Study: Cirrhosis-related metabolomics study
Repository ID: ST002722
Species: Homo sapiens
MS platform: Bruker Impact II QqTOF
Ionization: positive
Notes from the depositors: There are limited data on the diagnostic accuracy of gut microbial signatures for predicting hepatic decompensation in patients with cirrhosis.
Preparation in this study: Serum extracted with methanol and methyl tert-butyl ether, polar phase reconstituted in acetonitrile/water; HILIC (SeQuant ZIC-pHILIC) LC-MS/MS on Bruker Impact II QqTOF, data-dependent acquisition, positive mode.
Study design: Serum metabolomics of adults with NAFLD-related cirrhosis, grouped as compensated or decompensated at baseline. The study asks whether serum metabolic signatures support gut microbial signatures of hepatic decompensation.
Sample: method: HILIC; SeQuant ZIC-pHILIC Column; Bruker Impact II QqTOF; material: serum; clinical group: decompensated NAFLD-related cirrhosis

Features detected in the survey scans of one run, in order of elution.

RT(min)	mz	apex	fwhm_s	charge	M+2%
33.09	133.1040	4.2e2	11	-	-
33.12	115.0700	7.1e2	17	-	-
33.12	241.2169	4.0e2	11	-	-
33.13	128.0708	8.9e2	16	-	-
33.13	345.2060	7.6e2	25	-	-
33.13	128.0815	7.5e2	34	-	-
33.16	432.2817	6.0e2	15	-	-
33.16	229.1976	6.0e2	15	-	-
33.16	144.9823	7.1e2	11	-	-
33.16	126.0548	5.0e2	11	-	-
33.16	561.3139	4.6e2	5	-	-
33.19	628.3764	7.1e2	89	-	-
33.19	129.1020	4.5e2	6	-	-
33.21	239.1500	6.4e2	23	-	-
33.22	382.0820	5.3e2	23	-	-
33.24	210.0866	9.2e2	9	-	-
33.28	376.3433	6.7e2	42	-	-
33.28	166.0969	6.7e2	11	-	-
33.28	388.2516	6.1e2	8	-	-
33.28	200.1638	5.7e2	6	-	-
33.28	227.2000	4.9e2	9	-	-
33.28	269.2106	4.5e2	9	-	-
33.28	758.5723	4.3e2	5	-	-
33.30	168.0701	6.2e2	5	-	-
33.30	269.2466	5.4e2	21	-	-
33.30	420.3323	7.9e2	55	-	-
33.32	127.0755	5.8e2	12	-	-
33.32	73.0650	5.6e2	13	-	-
33.34	297.2791	7.0e2	9	-	-
33.38	128.0257	5.4e2	13	-	-
33.38	500.9674	3.6e2	8	-	-
33.39	283.2642	8.5e2	29	-	-
33.39	311.2940	7.1e2	33	-	-
33.39	368.0674	5.8e2	36	-	-
33.39	211.1695	5.5e2	7	-	-
33.41	344.2279	5.9e2	19	-	-
33.43	681.4852	1.5e3	105	-	-
33.43	137.0711	7.6e2	18	-	-
33.43	229.1986	6.9e2	14	-	-
33.47	115.0871	6.4e2	31	-	-
33.48	269.2475	5.7e2	12	-	-
33.48	391.2848	4.1e2	7	-	-
33.52	348.3115	7.2e2	13	-	-
33.52	115.0681	6.3e2	13	-	-
33.52	126.0669	4.8e2	12	-	-
33.54	388.2560	5.1e2	18	-	-
33.55	251.9906	5.5e2	7	-	-
33.58	345.2067	6.9e2	26	-	-
33.58	89.0597	6.1e2	25	-	-
33.58	89.0706	5.5e2	4	-	-
33.60	163.1327	5.9e2	90	-	-
33.60	109.1013	4.5e2	9	-	-
33.61	115.0728	5.2e2	8	-	-
33.62	344.2266	6.5e2	48	-	-
33.62	311.2953	6.5e2	23	-	-
33.62	181.1220	4.0e2	6	-	-
33.63	696.9334	5.5e2	11	-	-
33.66	681.4800	1.5e3	7	-	-
33.66	211.1691	5.7e2	52	-	-
33.66	391.2854	5.4e2	12	-	-
33.66	97.0654	5.4e2	18	-	-
33.66	181.0709	4.0e2	6	-	-
33.68	168.0710	7.0e2	22	-	-
33.68	419.3163	5.0e2	12	-	-
33.70	110.0604	7.7e2	26	-	-
33.70	137.0706	5.4e2	8	-	-
33.74	115.0867	7.3e2	21	-	-
33.74	561.3154	5.8e2	9	-	-
33.74	159.0651	5.7e2	30	-	-
33.74	153.0656	7.4e2	21	-	-
33.74	113.0600	6.3e2	38	-	-
33.79	251.9881	7.9e2	55	-	-
33.79	297.2427	6.2e2	15	-	-
33.80	251.1846	8.1e2	43	-	-
33.80	181.0711	5.6e2	4	-	-
33.81	166.0961	6.9e2	32	-	-
33.81	378.0885	3.9e2	7	-	-
33.83	227.1718	6.2e2	20	-	-
33.83	168.0733	6.2e2	6	-	-
33.83	314.1482	4.9e2	14	-	-
33.84	108.0815	7.3e2	8	-	-
33.84	269.2462	6.1e2	19	-	-
33.87	311.2008	1.3e3	56	-	-
33.87	297.2789	8.0e2	31	-	-
33.87	171.1015	5.8e2	9	-	-
33.87	124.0390	4.3e2	6	-	-
33.93	696.9252	6.7e2	53	-	-
33.95	144.9820	7.5e2	48	-	-
33.95	241.2165	5.8e2	16	-	-
33.95	382.0840	4.8e2	10	-	-
33.95	159.0645	6.5e2	15	-	-
33.95	155.1066	4.3e2	8	-	-
33.98	345.2051	8.2e2	39	-	-
33.98	339.3446	7.0e2	13	-	-
33.98	251.1866	5.8e2	66	-	-
33.98	561.3129	5.5e2	22	-	-
33.98	113.0713	4.2e2	5	-	-
34.01	664.4590	8.0e2	115	-	-
34.01	347.1974	6.7e2	51	-	-
34.01	244.1917	5.8e2	23	-	-
